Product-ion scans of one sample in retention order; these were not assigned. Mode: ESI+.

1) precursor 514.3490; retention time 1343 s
270.2049 156
270.2776 999
271.2810 211
288.2877 139
329.1368 74
367.1868 78
385.1978 167
399.3204 167
443.3475 230
444.3509 67

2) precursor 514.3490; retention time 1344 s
270.2140 253
288.2286 75
385.1583 65
399.3092 53
441.2164 999
443.3539 66
458.2399 66
496.4846 161
497.3091 377
505.5276 84

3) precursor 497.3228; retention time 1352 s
342.2933 52
367.3125 66
381.1600 114
441.1693 999
442.1903 122
451.2997 129
461.1096 92
478.2448 49
479.2903 590
480.3176 152

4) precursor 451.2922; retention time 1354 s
281.1267 21
315.2280 95
345.2387 63
351.2045 236
381.2152 147
397.3064 31
415.3162 999
421.2831 37
433.2820 23
451.2910 809

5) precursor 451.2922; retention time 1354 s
351.1669 96
381.1926 189
395.2089 33
415.2999 999
416.3214 25
421.2616 38
433.2626 75
434.3002 28

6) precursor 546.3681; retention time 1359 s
177.0207 82
249.0319 133
403.2181 31
459.2878 25
487.2957 43
490.3062 35
510.5461 50
511.3875 53
528.4608 228
529.3870 999

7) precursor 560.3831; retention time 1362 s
343.2341 129
417.1195 218
419.2559 117
446.3844 80
489.3450 104
490.4392 142
504.3676 115
525.2709 134
542.3654 431
543.3590 999

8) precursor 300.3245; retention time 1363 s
244.2222 373
254.1785 46
258.2993 31
264.2863 22
270.2509 74
272.2345 133
282.2349 999
283.1987 85

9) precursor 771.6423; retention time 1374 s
183.9845 195
459.2631 160
461.3847 94
599.5179 99
630.6104 208
673.5901 120
735.4242 99
736.5470 101
753.5754 747
754.5401 999

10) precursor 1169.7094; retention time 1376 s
302.3278 30
518.4986 53
536.4567 240
554.5228 37
698.5464 328
716.6535 154
860.6160 302
878.6868 37
1151.7130 999
1152.6660 55

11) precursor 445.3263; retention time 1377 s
288.2595 23
345.2153 999
346.2385 29
389.2117 117
415.3003 119
427.3011 201
429.0856 59

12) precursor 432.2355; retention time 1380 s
171.0755 441
172.0731 318
320.8709 233
322.9682 181
343.9740 332
361.2650 174
376.2173 341
386.3257 156
414.2938 723
415.2166 999

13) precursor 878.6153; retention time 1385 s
282.9520 175
536.5234 133
597.5372 78
619.4804 999
693.4874 73
791.3854 71
818.6018 38
842.4728 43
860.5966 756
861.5195 124

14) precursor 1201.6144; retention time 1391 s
1065.2346 49
1119.5804 999
1120.5281 613
1131.5374 289
1132.5819 154
1157.6287 34
1158.7402 48
1166.7885 49
1183.9098 42

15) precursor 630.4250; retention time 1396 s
155.0410 58
172.0926 299
341.2682 36
347.1487 89
403.2164 465
459.2974 999
557.3397 50
574.3649 87
612.6769 40
613.4227 368

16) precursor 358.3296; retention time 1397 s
87.0719 91
266.2199 28
270.2271 38
272.2799 334
298.2787 999
298.9474 49
301.1577 38
302.1862 113
339.2822 40
340.2596 142

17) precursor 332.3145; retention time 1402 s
122.0410 999
270.3002 98
276.0511 84
284.2458 803
296.2304 82
297.2879 101
299.3260 125
300.2420 169
314.2879 952
315.2143 273

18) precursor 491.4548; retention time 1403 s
209.2037 21
210.1598 999
227.1446 346
435.2081 125
473.3517 50
474.4401 604

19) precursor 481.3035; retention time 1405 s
340.2810 54
369.1463 67
381.1998 999
425.2476 526
435.3186 69
445.2973 208
451.2683 138
462.4687 51
463.3214 325
464.3433 44

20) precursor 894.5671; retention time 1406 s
221.1159 193
415.1735 481
431.1674 999
471.2361 225
487.2300 539
527.2989 215
543.2911 468
579.2186 415
635.2826 316
691.3398 232

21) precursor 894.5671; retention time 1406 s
543.2868 52
597.2220 73
653.2847 452
691.3687 111
709.3154 999
747.4427 234
765.3697 861
803.4935 72
821.3449 72
859.5288 56

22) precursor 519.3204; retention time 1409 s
291.1131 141
329.1649 63
333.1234 50
347.1756 291
351.1338 183
385.2274 58
389.1860 52
407.1961 999
441.2892 46
463.2583 234

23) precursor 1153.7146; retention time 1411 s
520.6065 301
682.5757 293
700.5930 265
844.6417 371
845.6887 184
846.7165 277
862.6475 333
888.5386 157
1135.7429 999
1136.7662 148

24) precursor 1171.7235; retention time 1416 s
302.2982 49
386.3635 44
538.5765 293
556.5624 999
718.6364 426
880.7119 329
1102.2968 49
1136.7681 43
1153.8024 699
1154.9297 361

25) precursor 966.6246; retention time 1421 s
599.3883 28
671.4581 26
819.4905 328
836.8553 40
837.5204 999
875.5693 502
893.5507 883
931.6256 250
948.5671 25
949.6048 112

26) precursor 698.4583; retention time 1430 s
284.1918 86
518.4865 332
536.5327 159
569.2405 65
600.4821 70
607.3568 117
625.3389 999
663.4096 131
680.5646 191
681.4250 543

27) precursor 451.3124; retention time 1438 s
351.1816 626
369.1839 134
381.1955 431
394.2504 112
395.2176 271
413.2888 99
415.3031 999
421.2604 102
432.3827 70
433.3019 344

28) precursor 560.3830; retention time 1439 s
177.0400 165
419.3238 81
471.3258 83
486.3381 85
504.3093 329
524.3943 87
525.3179 84
542.3629 999
543.3751 578
551.5076 80

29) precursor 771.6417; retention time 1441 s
184.0081 621
432.2546 179
433.2883 240
459.3022 236
460.2668 274
461.2408 203
630.6264 190
735.4557 200
753.5084 999
754.5444 536

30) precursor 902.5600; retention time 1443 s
642.6264 200
685.6250 88
699.6147 79
717.8218 104
858.7411 100
866.6381 83
884.6992 999
885.6804 298
890.9990 79
894.0303 77

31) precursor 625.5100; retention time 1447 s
141.0090 52
281.1340 283
282.1300 79
313.2516 153
314.2661 199
315.2799 52
337.1891 999
338.1801 352
339.2635 156
341.2978 79

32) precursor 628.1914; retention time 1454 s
222.9856 47
269.1725 70
339.2231 46
340.2263 46
341.2706 999
342.2448 230
371.0681 132
593.0840 59
610.4751 78
611.4512 70

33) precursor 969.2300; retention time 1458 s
339.9681 65
341.0278 22
594.1965 387
595.1833 999
612.2087 54
613.1786 141
951.2319 22
952.1650 100

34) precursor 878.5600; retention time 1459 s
184.0816 137
287.0369 107
594.4011 224
599.5645 167
618.6038 125
693.4550 162
749.4954 189
842.7499 135
860.6342 999
861.5620 271

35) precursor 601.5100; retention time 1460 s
203.1172 36
204.1184 37
269.1670 53
270.1740 80
271.1772 42
313.2384 583
314.2286 999
315.2316 566
344.2350 23
583.3632 25

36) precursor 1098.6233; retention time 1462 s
289.1039 148
549.2817 337
573.3367 101
741.3888 48
793.4330 80
833.4688 999
857.4756 374
909.4551 103
983.5274 102
1081.6989 78

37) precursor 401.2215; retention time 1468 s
289.1100 24
345.1147 999
345.8425 42
383.2902 75

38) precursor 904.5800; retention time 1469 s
184.0403 88
286.9227 381
288.1644 113
644.7147 88
858.4464 81
860.6820 77
868.8763 87
875.6509 190
886.5978 999
887.5507 273

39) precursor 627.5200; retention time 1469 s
203.1184 49
204.1394 36
269.1880 74
270.1890 72
313.2399 38
314.2596 46
339.2712 664
340.2715 999
341.2811 775
627.5280 65

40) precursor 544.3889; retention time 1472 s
184.0260 193
270.2631 94
383.2289 105
457.3233 139
487.4344 101
488.3000 551
509.3910 286
525.5492 158
526.3807 999
527.3599 478

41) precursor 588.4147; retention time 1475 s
132.0479 999
313.3201 39
342.3473 34
392.2689 69
425.3832 33
532.3127 86
553.3923 80
570.3951 234
571.3669 309
579.6875 37

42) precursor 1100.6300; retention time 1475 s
302.2704 168
549.3815 111
550.2903 168
833.4761 143
834.5283 442
835.4539 999
858.5860 115
859.4883 396
1082.7135 208
1083.7371 139

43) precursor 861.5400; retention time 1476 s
314.3447 45
523.2458 48
599.5197 176
600.5333 312
601.5461 999
676.6013 98
825.7521 76
832.6258 47
843.5878 535
844.6467 70

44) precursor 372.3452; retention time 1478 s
129.0320 422
270.2462 999
283.2379 225
316.2138 31
354.2784 34
355.2776 28
356.1306 26
372.3490 599

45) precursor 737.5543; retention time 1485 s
184.0799 230
263.2465 443
301.2834 277
455.2073 280
475.3520 836
552.6111 377
601.5831 806
719.4879 999
720.5633 512
728.7700 264

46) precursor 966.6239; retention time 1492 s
259.2060 263
781.3824 338
785.5043 410
803.4260 417
819.5562 444
837.5521 327
841.5494 903
859.5913 410
897.5844 999
931.6022 574

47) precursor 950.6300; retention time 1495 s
417.3488 111
690.4818 174
765.4833 133
803.3784 149
820.6533 80
821.5656 167
890.7160 128
915.6056 206
932.6094 380
933.7109 999

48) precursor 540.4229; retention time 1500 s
242.2163 61
270.2454 212
281.1164 120
288.2408 213
344.2425 111
345.2448 266
358.1861 75
522.3943 648
523.3901 160
540.4288 999

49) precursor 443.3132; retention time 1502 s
270.2432 232
271.2441 60
331.1639 63
373.0809 50
386.2754 40
387.2205 999
397.3649 38
424.3944 35
425.3148 291
426.2615 39

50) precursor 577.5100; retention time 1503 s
239.1688 159
247.1761 78
265.2138 287
314.2345 92
321.2285 97
503.4664 75
521.2705 89
559.4323 175
560.3778 106
577.5153 999

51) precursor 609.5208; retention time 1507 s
169.1059 171
225.1471 328
263.2180 175
281.2321 999
293.1891 161
321.2724 136
355.0744 342
553.3307 212
591.3966 306
592.4794 187

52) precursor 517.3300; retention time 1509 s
291.0779 60
292.0795 115
293.0829 63
347.1392 140
348.1421 457
349.1447 431
403.2004 113
404.2048 641
405.2076 999
461.2726 102

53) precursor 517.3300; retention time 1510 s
403.2135 21
404.1998 69
405.2255 39
459.3381 146
460.2936 999
461.2310 604
461.8398 35

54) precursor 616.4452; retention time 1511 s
327.2000 194
328.2858 365
329.2572 214
515.3440 253
560.3735 251
581.3930 176
598.4247 945
599.4104 486
607.5243 999
616.4469 549

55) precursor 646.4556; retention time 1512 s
132.0333 690
184.0810 152
437.3191 175
590.3199 406
610.6097 128
611.4724 124
627.5972 189
628.5446 999
629.4767 467
637.4446 124

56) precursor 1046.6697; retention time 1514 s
286.2894 335
638.3824 279
745.4395 310
835.6075 283
864.9927 362
955.3007 260
1000.7119 392
1021.6370 325
1025.5372 297
1028.7550 999

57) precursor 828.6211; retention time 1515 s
183.9850 26
296.2446 36
314.2671 999
628.5382 21
629.5734 184
643.5266 65
687.6295 24
792.5640 24
810.5346 108
811.5618 27

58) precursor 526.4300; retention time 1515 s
195.1374 242
196.1406 165
270.2783 382
271.2816 496
281.1738 58
282.1774 66
343.2300 47
507.4225 786
508.4251 198
526.4360 999

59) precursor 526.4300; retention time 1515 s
195.1172 26
270.2693 163
271.2679 202
272.2785 27
281.1428 28
282.1703 30
507.4657 999
508.4553 266
526.4296 820

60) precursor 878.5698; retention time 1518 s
184.0789 164
510.2905 109
554.5078 105
568.3195 481
570.3536 84
693.5198 80
819.6274 88
842.7791 139
860.5665 999
861.8661 151

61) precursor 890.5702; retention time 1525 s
505.2416 109
548.6589 128
609.7344 103
630.5931 137
631.5781 132
705.6134 176
834.5958 128
855.6716 119
872.6310 999
873.5703 151

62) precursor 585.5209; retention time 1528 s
203.0950 282
269.1769 999
271.1873 140
281.2139 261
287.2007 220
297.1443 210
298.1985 244
299.2685 243
529.2882 162
567.4259 166

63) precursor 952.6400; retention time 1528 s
710.4506 111
711.3748 172
766.4852 326
767.4550 663
805.5010 287
822.5621 343
823.5159 999
861.5536 139
879.5968 145
917.7018 141

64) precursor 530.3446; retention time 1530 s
389.2742 83
408.2977 48
409.2923 85
419.1846 51
473.3157 255
474.2672 484
475.2386 448
511.4278 52
512.3465 213
513.3016 999

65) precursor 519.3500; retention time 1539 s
332.1472 244
387.2061 294
388.2093 999
389.2125 828
406.2196 275
407.2228 238
444.2717 410
445.2751 477
462.2822 261
463.2863 331

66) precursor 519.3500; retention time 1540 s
388.2663 29
406.2735 49
443.3539 22
444.3440 147
445.3364 26
461.4427 173
462.3241 999
463.2267 183
500.3313 87

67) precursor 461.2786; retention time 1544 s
331.1132 29
387.2120 243
405.2085 999
425.2928 21
443.2451 198

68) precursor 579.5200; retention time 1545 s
239.1737 125
240.1811 141
248.1814 59
265.1982 208
266.2103 273
267.1992 106
322.2419 93
323.2646 55
505.4789 68
579.5206 999

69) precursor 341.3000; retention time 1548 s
81.0875 169
95.0655 229
97.0927 247
109.0625 190
111.0648 139
123.0397 165
137.0733 123
249.2274 132
267.2141 523
285.2026 999

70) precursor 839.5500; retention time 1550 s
183.9805 68
573.3234 86
574.3209 198
578.5533 69
579.5471 145
626.3956 77
653.5385 134
654.5581 999
821.5946 218
822.4980 530

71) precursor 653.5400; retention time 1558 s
159.0748 140
171.0642 142
267.2047 140
341.2723 855
342.2870 999
343.2868 210
367.2567 159
368.2452 218
371.2737 153
653.5378 462

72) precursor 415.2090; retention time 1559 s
91.0469 31
119.0450 999
126.9588 68
133.0053 56
247.0545 30
277.0555 75
279.0613 38
295.0599 272
359.1913 32
397.2864 103

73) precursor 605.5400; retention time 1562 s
135.0352 93
247.1961 195
248.1931 198
265.2059 999
266.2115 984
267.2051 217
321.2426 219
322.2404 271
530.5188 265
531.4993 138

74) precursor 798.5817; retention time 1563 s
184.0019 49
407.2854 25
459.2303 84
460.2449 86
599.4952 189
613.5349 999
657.5145 44
762.5577 21
780.5573 275
781.4792 23

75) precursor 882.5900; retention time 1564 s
183.9858 94
283.0091 176
286.9078 88
621.5683 162
622.5714 533
623.5720 230
846.6121 139
854.6653 141
864.5767 999
865.5580 128

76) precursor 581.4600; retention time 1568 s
237.1111 30
270.2778 615
271.2812 362
281.1371 20
337.1994 39
338.2027 25
371.0446 21
562.4443 25
563.4470 66
581.4581 999

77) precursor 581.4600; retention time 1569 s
270.2676 999
271.2552 596
337.1739 62
338.1992 45
371.0346 175
525.3036 149
562.4752 127
563.4734 294
581.4633 880

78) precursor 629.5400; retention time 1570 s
203.1180 33
204.1321 27
269.1846 45
270.1749 61
271.1722 22
341.2965 623
342.2768 999
343.2731 463
344.2478 27
629.5461 31

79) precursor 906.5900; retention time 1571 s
627.6462 342
646.5488 565
763.5435 258
777.5494 308
846.7760 286
864.5887 281
871.5603 422
877.5993 400
888.6223 999
889.6971 774

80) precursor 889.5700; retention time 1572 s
341.2679 34
342.2971 43
343.2873 45
344.2707 38
627.5590 200
628.5806 306
629.5586 999
860.6514 22
871.6683 101
872.6431 22

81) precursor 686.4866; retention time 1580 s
175.0654 82
193.0876 66
211.1090 41
228.1459 999
347.1419 50
403.1923 139
459.2838 256
613.3983 53
669.4752 508

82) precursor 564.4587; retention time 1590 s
270.2441 999
271.2231 31
321.1844 221
382.2539 20
546.4765 523
547.4435 42

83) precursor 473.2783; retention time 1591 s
185.1528 26
211.0507 47
305.0918 84
327.2271 25
361.1545 512
373.2690 33
417.2164 999
427.3157 117
435.2792 38
473.2812 73

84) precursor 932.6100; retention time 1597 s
286.9276 522
747.5842 134
785.5864 175
803.4842 230
859.6761 138
876.6943 191
896.6579 153
903.6132 159
914.6210 999
915.5579 161

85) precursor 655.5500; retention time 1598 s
171.0491 358
201.1232 357
213.1249 370
267.2269 357
341.2928 823
342.2893 930
369.2799 693
370.2747 999
521.3904 375
599.3892 367

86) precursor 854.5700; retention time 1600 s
184.0916 372
259.1454 376
544.3493 999
655.6043 295
669.6348 125
818.6477 128
819.6205 125
835.7501 113
836.6273 711
837.5837 308

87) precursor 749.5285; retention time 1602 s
184.0298 638
185.0627 112
392.3489 68
564.5438 331
577.6157 114
651.6010 125
713.5273 137
719.4489 609
731.5367 999
732.5660 111

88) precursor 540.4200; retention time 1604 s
195.1367 52
270.2777 653
271.2812 117
288.2880 105
296.1922 36
358.2202 47
484.3610 180
521.4371 187
522.4064 110
540.4185 999

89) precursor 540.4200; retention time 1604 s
270.2628 770
271.2533 210
288.2778 162
316.2745 68
344.2810 93
358.2192 85
484.3904 615
521.4966 487
522.4481 999
523.4401 199

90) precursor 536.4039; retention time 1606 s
180.9448 338
183.9925 134
240.0222 561
282.2234 999
304.2250 139
503.0891 104
508.4273 325
517.5910 86
518.5922 412
519.2421 574

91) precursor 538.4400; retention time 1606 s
270.2523 720
271.2306 34
282.2317 30
283.2544 43
288.2498 153
295.1596 121
356.2357 65
412.2939 24
520.4230 999
521.3935 228

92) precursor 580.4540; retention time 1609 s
265.1795 25
270.2278 999
270.8428 49
281.0959 22
337.1645 94
378.2580 22
524.3605 26
547.4655 79
562.4722 330

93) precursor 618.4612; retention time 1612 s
265.2003 372
279.2470 497
335.3591 236
341.3273 186
342.2845 351
343.3734 272
531.3434 702
562.4390 178
600.3822 999
601.4208 600

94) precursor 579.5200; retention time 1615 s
239.1951 26
240.2108 26
265.2289 40
266.2495 45
270.2761 999
337.1919 96
487.3162 41
523.2906 40
561.4310 36
562.4888 355

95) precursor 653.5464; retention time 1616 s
185.0873 213
201.0819 238
213.1062 237
267.2032 255
313.1905 205
341.2751 847
367.2908 451
369.2473 667
597.3224 215
653.5533 999

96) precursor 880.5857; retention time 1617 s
184.1392 341
283.0547 157
570.3583 999
605.6486 130
621.5541 319
625.5964 138
793.5305 516
845.5477 150
862.5894 934
863.5804 419

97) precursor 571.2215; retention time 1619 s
197.1088 168
339.9545 103
514.4813 26
515.3149 110
552.6068 44
554.0778 999
562.8800 47

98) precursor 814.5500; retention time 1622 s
603.5470 32
627.5789 111
628.6188 169
629.5414 999
630.1699 49
796.5694 34

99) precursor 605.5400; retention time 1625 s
247.2112 219
265.2152 999
266.2091 298
267.2233 448
321.2209 246
341.2779 251
342.2840 395
343.2817 231
531.5179 230
587.3793 220

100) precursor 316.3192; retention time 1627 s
88.1084 8
106.1394 49
246.1950 5
260.1906 21
270.2184 88
297.3555 19
298.2657 154
299.2537 11
316.3165 999

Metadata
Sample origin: Homo sapiens
Mass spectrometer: LTQ Orbitrap Velos
Study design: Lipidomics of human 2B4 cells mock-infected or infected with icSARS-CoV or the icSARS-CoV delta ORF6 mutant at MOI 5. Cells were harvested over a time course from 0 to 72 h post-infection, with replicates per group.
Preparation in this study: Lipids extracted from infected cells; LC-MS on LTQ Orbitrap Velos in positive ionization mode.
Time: 48 h post-infection
Treatment: icSARS-CoV infection
Dose: MOI 5
Method: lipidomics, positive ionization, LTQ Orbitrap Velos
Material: cells
Strain: 2B4
Title: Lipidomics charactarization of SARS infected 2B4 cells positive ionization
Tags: proteomics
